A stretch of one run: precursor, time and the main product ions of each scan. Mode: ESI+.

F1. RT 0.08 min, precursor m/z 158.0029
```text
55.9349   68
72.9373   14
78.9972   91
84.9598   18
88.9685   19
90.9476   16
97.0076   414
106.9919   475
107.9503   15
111.9683   13
112.1120   17
125.0025   999
125.9610   19
128.9506   90
135.9453   43
146.9612   45
153.9559   31
158.0028   18
```

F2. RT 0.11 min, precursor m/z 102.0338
```text
55.0547   26
56.9652   999
57.0339   14
60.0448   30
60.9581   22
70.0128   99
74.9756   17
78.9972   25
79.0180   552
83.0492   24
84.9598   236
85.0285   23
88.0232   215
97.0076   161
```

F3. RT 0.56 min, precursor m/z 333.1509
```text
84.9597   58
135.0027   512
149.0596   205
227.2009   303
236.9657   58
244.1162   33
250.9384   43
264.9603   41
280.9048   40
293.8868   35
306.9326   32
310.3759   48
320.8875   36
330.3936   34
333.1510   999
```

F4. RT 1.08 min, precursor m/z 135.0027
```text
56.9652   194
57.0340   29
84.9598   999
90.0150   23
92.9497   42
97.0076   98
97.0228   79
97.9912   26
102.0150   47
102.9702   222
111.0203   122
113.9637   33
120.0255   47
120.9808   118
125.0025   37
125.9863   32
128.0192   40
133.0172   34
```

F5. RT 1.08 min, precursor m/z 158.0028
```text
55.9348   47
78.9972   98
84.9598   17
88.9685   12
97.0076   413
106.9919   462
112.0756   13
112.1119   15
125.0025   999
125.9610   12
128.9506   52
135.9453   27
146.9612   32
148.0186   10
153.9559   18
158.0027   17
```

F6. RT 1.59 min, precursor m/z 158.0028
```text
55.9349   44
78.9972   88
84.9598   19
88.9684   12
90.9477   10
97.0076   418
106.9920   452
112.0755   15
112.1120   16
125.0025   999
125.9611   12
128.9507   53
135.9454   27
146.9613   34
148.0185   10
153.9559   18
158.0029   16
```

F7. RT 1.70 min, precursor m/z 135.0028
```text
56.9653   173
57.0340   23
84.9598   999
90.0151   26
92.9496   43
97.0077   86
97.0228   63
102.0149   49
102.9703   218
106.0282   24
111.0203   125
113.9639   25
120.0255   33
120.9809   83
125.0024   30
125.9863   36
128.0192   32
133.0173   31
```

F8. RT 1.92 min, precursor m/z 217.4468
```text
56.9653   36
84.9597   420
102.9703   83
120.9805   38
149.0122   55
176.0704   37
177.0070   41
182.9361   114
190.0862   21
191.9413   346
193.9471   38
194.9434   296
199.9965   51
200.1280   999
200.1643   68
200.9465   260
203.9337   36
205.9388   74
```

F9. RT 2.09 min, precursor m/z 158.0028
```text
55.9349   30
78.9972   86
84.9597   16
97.0076   426
106.9919   456
112.0756   12
112.1120   13
125.0025   999
128.9506   33
135.9455   14
146.9612   20
148.0185   11
153.9560   11
158.0029   17
```

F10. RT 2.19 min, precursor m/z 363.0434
```text
57.0698   20
84.9598   90
180.0441   67
198.0544   41
208.0393   231
226.0501   129
232.9284   93
250.9383   61
271.0871   35
278.0111   28
305.1568   22
317.0365   64
335.0480   352
336.0509   35
344.0528   29
353.0593   999
354.0620   92
363.0436   505
```

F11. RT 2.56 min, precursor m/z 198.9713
```text
74.0967   17
84.9597   110
97.0076   63
102.9703   21
106.9919   170
125.0025   362
128.9505   21
156.9744   82
158.0029   163
161.9577   18
174.9849   999
175.9555   84
175.9843   95
176.0132   97
176.9803   128
179.9904   37
184.9606   39
194.9910   21
```

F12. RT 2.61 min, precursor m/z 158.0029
```text
55.9349   21
78.9972   95
84.9598   17
97.0076   413
106.9919   453
112.0755   11
112.1121   11
125.0025   999
128.9506   24
135.9452   10
146.9612   11
148.0184   11
158.0029   14
```

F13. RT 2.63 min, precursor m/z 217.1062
```text
55.0547   34
83.0492   89
84.9598   53
89.0597   60
101.0597   75
111.0440   317
127.0752   25
129.0546   100
155.0702   479
156.0735   23
173.0808   411
174.0843   19
191.9413   31
194.9434   26
198.1484   19
199.0965   38
200.1280   74
217.1054   999
```

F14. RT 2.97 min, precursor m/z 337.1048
```text
84.9598   112
102.0914   49
258.9362   62
268.9213   68
286.9331   324
290.8965   999
291.8963   67
294.9181   44
295.9177   185
296.8701   56
296.9157   288
308.9081   892
309.9075   124
314.8817   236
314.9263   631
318.9025   131
332.8907   146
337.1004   732
```

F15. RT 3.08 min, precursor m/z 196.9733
```text
83.0855   27
84.9597   31
94.0652   12
95.0490   14
111.0440   13
113.9637   20
114.1278   72
136.0757   35
150.0912   38
150.1283   15
156.9743   78
161.9580   12
168.1019   33
174.0011   25
174.9849   999
179.9901   40
```

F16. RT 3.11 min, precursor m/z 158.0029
```text
55.9349   12
78.9972   91
84.9598   16
97.0076   412
106.9919   454
112.0756   11
112.1120   12
125.0025   999
128.9505   13
148.0185   14
158.0029   19
```

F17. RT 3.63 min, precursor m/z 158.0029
```text
78.9972   88
84.9598   16
97.0076   422
106.9919   460
112.0757   12
112.1120   14
125.0025   999
128.9507   11
130.0079   11
148.0184   14
158.0029   18
```

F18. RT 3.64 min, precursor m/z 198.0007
```text
84.9598   52
97.0076   36
106.9920   108
125.0026   237
156.9745   80
158.0029   108
170.1174   20
174.9850   999
175.9554   34
175.9839   24
176.0132   60
179.9903   44
180.1013   12
184.9610   21
198.0009   354
```

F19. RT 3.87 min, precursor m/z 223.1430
```text
84.9596   38
113.9637   81
141.9586   55
155.9744   74
158.9704   39
159.9693   67
174.9840   62
176.9807   999
177.0066   46
177.9564   52
181.1331   50
181.9857   60
194.9912   185
195.1493   54
199.9965   921
200.9733   49
200.9971   45
223.1434   59
```

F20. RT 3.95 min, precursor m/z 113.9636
```text
56.9653   43
60.9581   26
62.0243   43
70.0291   52
70.0654   15
71.0294   999
72.9374   183
80.0346   189
81.0145   19
84.9598   74
90.0196   21
90.9477   85
96.0080   33
96.0808   35
100.0243   48
102.9702   16
108.9583   17
113.9637   28
```

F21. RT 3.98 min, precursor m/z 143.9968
```text
56.9653   66
70.0129   51
79.0181   300
84.9598   999
88.0232   135
97.0076   34
98.0964   42
99.0441   33
102.9703   201
110.0124   11
116.0019   12
120.0236   124
120.9808   67
121.9662   72
122.0192   70
125.9862   16
134.0125   13
143.9967   16
```

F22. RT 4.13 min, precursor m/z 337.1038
```text
84.9595   46
232.9280   241
250.9389   168
258.9369   77
268.9229   53
272.8863   80
286.9317   328
290.8967   999
291.8984   66
296.8797   43
296.9139   289
308.9071   967
309.9072   190
314.8820   277
314.9270   610
326.9188   47
332.8914   77
337.1045   775
```

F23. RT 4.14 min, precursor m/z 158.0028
```text
56.9652   14
78.9972   81
84.9598   20
97.0076   424
106.9919   415
112.0756   15
112.1120   18
125.0025   999
130.0078   11
148.0184   19
158.0029   17
```

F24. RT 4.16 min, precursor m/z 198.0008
```text
78.9971   14
84.9597   71
97.0076   62
106.9919   184
125.0025   398
156.9743   80
158.0029   195
161.9579   14
163.9633   18
166.9502   13
170.1176   26
174.9849   999
175.9555   66
175.9840   29
176.0133   107
179.9900   47
184.9602   25
198.0009   361
```

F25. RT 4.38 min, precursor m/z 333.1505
```text
53.0371   28
81.0702   33
96.9751   31
135.0028   731
149.0599   346
150.0634   44
195.1373   41
227.2010   354
232.9284   61
288.8894   39
304.9532   40
330.8053   36
333.1520   999
```

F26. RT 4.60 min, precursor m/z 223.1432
```text
84.9599   36
113.9637   114
131.9745   37
141.9585   75
155.9749   102
159.9695   89
174.9831   53
176.9807   999
177.9570   58
177.9810   38
181.1338   50
181.9860   73
194.9913   196
195.1499   63
199.9966   976
200.9722   64
200.9943   48
223.1432   45
```

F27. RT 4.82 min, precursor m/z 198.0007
```text
56.9652   26
84.9597   147
97.0074   101
102.9703   26
106.9918   298
125.0025   653
152.1072   29
156.9742   67
158.0028   337
163.9624   61
170.1175   67
174.9848   999
175.9554   87
176.0130   183
179.9902   44
180.1023   31
184.9606   32
198.0008   426
```

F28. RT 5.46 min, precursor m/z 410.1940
```text
119.0854   37
121.0636   26
123.1168   49
124.1119   194
133.0641   24
136.0523   999
137.0567   34
171.1375   30
191.0249   23
199.1690   50
218.1307   28
232.9286   36
336.8638   126
354.8744   243
360.3461   28
364.8603   40
381.0427   22
410.1907   48
```

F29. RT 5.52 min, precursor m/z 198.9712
```text
74.0966   97
78.9972   28
84.9597   144
97.0076   155
102.9702   30
106.9919   420
125.0025   999
128.9505   31
146.9613   29
158.0028   477
158.1539   29
163.9626   32
170.1174   34
174.9849   205
175.9553   75
176.0131   281
176.9809   94
184.9608   50
```

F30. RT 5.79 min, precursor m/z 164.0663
```text
56.9651   83
57.0340   29
72.9375   51
82.0140   116
84.9598   121
100.0242   999
101.0250   86
111.0202   67
113.9637   154
118.0348   365
120.0258   106
121.0646   214
129.0307   53
131.9743   60
136.0760   58
140.0299   121
148.0862   43
164.0699   81
```

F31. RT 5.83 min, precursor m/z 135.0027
```text
56.9652   125
57.0339   30
70.0655   15
71.0294   245
80.0346   51
83.0377   29
84.9598   999
86.0963   34
88.0756   39
92.9497   57
102.0151   17
102.9703   267
105.0699   32
107.0853   42
111.0202   61
120.9808   122
125.9862   44
135.0029   32
```

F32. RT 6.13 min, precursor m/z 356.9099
```text
81.0699   20
89.0599   19
90.9767   999
194.9167   16
220.9347   659
288.9217   195
292.8979   18
320.8602   66
```

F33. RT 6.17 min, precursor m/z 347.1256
```text
54.0246   42
109.8595   51
123.1166   108
126.0403   52
131.8438   54
143.0950   58
160.8279   55
202.1075   75
300.8845   259
347.1260   999
```

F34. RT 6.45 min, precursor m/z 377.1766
```text
59.9223   20
227.2005   382
290.8961   436
308.9058   266
354.8753   40
363.0250   27
377.1761   999
```

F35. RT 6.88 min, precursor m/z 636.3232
```text
74.0816   18
79.0538   17
83.0123   19
90.9020   19
156.0501   23
287.0353   77
305.0457   203
419.1280   29
437.0313   23
475.1907   122
513.2489   92
527.3029   23
549.2639   493
550.2692   80
567.2764   999
568.2804   107
585.2824   29
```

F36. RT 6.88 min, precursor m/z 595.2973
```text
51.0526   32
84.9301   34
88.0495   44
230.0726   42
282.7466   44
287.0352   166
305.0449   373
475.1950   45
513.2452   51
549.2649   364
567.2763   999
568.2794   241
```

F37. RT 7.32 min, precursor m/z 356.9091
```text
51.0680   11
64.8971   12
90.9766   999
95.0855   17
100.0757   23
210.1868   18
220.9346   680
221.9376   16
225.9221   14
288.9216   267
288.9508   22
320.8592   85
338.8705   34
```

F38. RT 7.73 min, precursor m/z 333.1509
```text
53.0008   36
62.9822   36
129.9875   142
135.0026   361
149.0598   219
150.0634   47
227.2003   385
291.8654   48
333.1513   999
```

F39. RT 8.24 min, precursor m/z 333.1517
```text
62.9821   29
129.9877   171
149.0601   75
227.2004   179
237.1003   34
249.3092   38
286.8611   45
333.1519   999
```

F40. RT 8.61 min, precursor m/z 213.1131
```text
53.9594   27
84.0973   32
88.0759   83
99.0800   44
112.0758   32
126.0549   58
128.0709   36
154.0868   46
177.8996   35
194.1172   56
196.1342   49
213.1128   999
```

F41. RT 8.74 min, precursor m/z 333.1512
```text
56.9120   24
62.9821   48
78.9701   31
90.9764   60
129.9875   330
149.0596   54
187.2275   31
195.2105   31
227.2016   143
309.8748   48
333.1517   999
```

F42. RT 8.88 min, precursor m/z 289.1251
```text
90.9765   77
107.9667   51
184.8890   135
289.1258   999
```

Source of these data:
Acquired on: Q Exactive
Study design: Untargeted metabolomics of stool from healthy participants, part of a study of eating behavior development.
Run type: blank
Method: C18 RP-UHPLC, Q Exactive, positive mode
Dataset: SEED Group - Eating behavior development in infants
